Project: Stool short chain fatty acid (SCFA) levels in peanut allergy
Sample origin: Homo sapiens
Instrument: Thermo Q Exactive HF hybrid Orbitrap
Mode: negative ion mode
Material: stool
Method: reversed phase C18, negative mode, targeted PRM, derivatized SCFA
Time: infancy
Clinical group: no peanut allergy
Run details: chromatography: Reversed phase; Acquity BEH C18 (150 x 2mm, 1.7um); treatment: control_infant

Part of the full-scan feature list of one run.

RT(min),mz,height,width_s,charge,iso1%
10.01,194.924,4.1e4,35,-,-
10.07,210.096,3.2e4,5,1,11
10.07,217.928,2.9e4,3,-,-
10.07,188.951,3.2e4,5,-,-
10.07,215.930,3.0e4,3,-,-
10.08,443.097,4.1e4,3,1,25
10.09,305.119,4.5e4,3,1,20
10.09,351.124,3.4e4,3,1,22
10.09,330.085,3.2e4,3,1,19
10.10,210.052,1.4e5,3,1,9
10.10,200.023,7.5e4,3,1,9
10.11,164.046,1.4e6,3,1,7
10.13,264.057,3.4e4,3,1,13
10.13,379.080,9.5e4,3,1,21
10.13,205.936,4.3e4,41,-,-
10.14,473.253,2.8e4,2,1,27
10.15,451.271,9.7e4,3,1,33
10.15,405.265,5.9e4,2,1,22
10.22,206.057,3.9e4,3,1,12
10.23,194.924,4.2e4,9,-,-
10.24,181.976,3.9e4,43,-,-
10.25,226.997,3.3e4,4,-,-
10.27,216.966,1.4e6,3,1,7
10.29,305.082,3.6e4,3,1,23
10.29,166.050,3.1e4,22,-,-
10.33,205.936,3.5e4,2,-,-
10.34,226.997,3.5e4,4,-,-
10.35,262.913,5.6e4,3,-,-
10.37,471.243,1.3e5,3,1,24
10.38,226.997,3.4e4,2,-,-
10.41,194.924,4.3e4,13,-,-
10.46,334.121,3.5e4,3,1,17
10.46,226.997,3.2e4,5,-,-
10.47,205.936,3.6e4,10,-,-
10.47,226.997,3.1e4,4,-,-
10.52,181.976,4.0e4,27,-,-
10.54,226.997,3.2e4,2,-,-
10.55,205.936,3.6e4,15,-,-
10.58,226.997,3.1e4,1,-,-
10.61,250.120,3.1e5,3,1,12
10.61,313.116,3.8e4,3,-,-
10.61,351.124,2.9e4,3,1,25
10.62,227.129,3.7e4,4,1,13
10.62,495.319,3.5e4,13,-,-
10.65,262.120,1.0e5,3,1,12
10.65,284.105,3.7e4,3,1,16
10.67,226.997,3.2e4,6,-,-
10.68,261.189,4.1e4,3,1,16
10.70,170.944,5.5e4,11,-,-
10.71,208.073,6.9e4,3,1,9
10.71,226.997,2.9e4,1,-,-
10.75,250.120,7.7e5,3,1,13
10.75,313.116,8.8e4,3,1,12
10.75,286.097,5.1e4,3,1,15
10.79,216.966,1.7e5,3,1,7
10.79,199.076,7.3e4,3,1,14
10.81,226.997,2.9e4,3,-,-
10.82,447.135,4.3e4,4,1,24
10.82,483.334,3.8e4,2,1,30
10.84,254.892,4.6e4,5,1,8
10.85,236.068,1.1e5,3,1,11
10.85,273.063,3.3e4,4,-,-
10.85,347.100,3.1e4,2,1,14
10.86,193.087,4.2e4,5,1,12
10.86,226.997,3.0e4,3,-,-
10.88,226.997,3.0e4,1,-,-
10.88,215.010,2.8e4,1,-,-
10.93,226.997,3.0e4,5,-,-
10.93,243.160,8.6e4,3,1,15
10.95,335.053,4.9e4,4,-,-
10.97,206.057,9.5e4,3,-,-
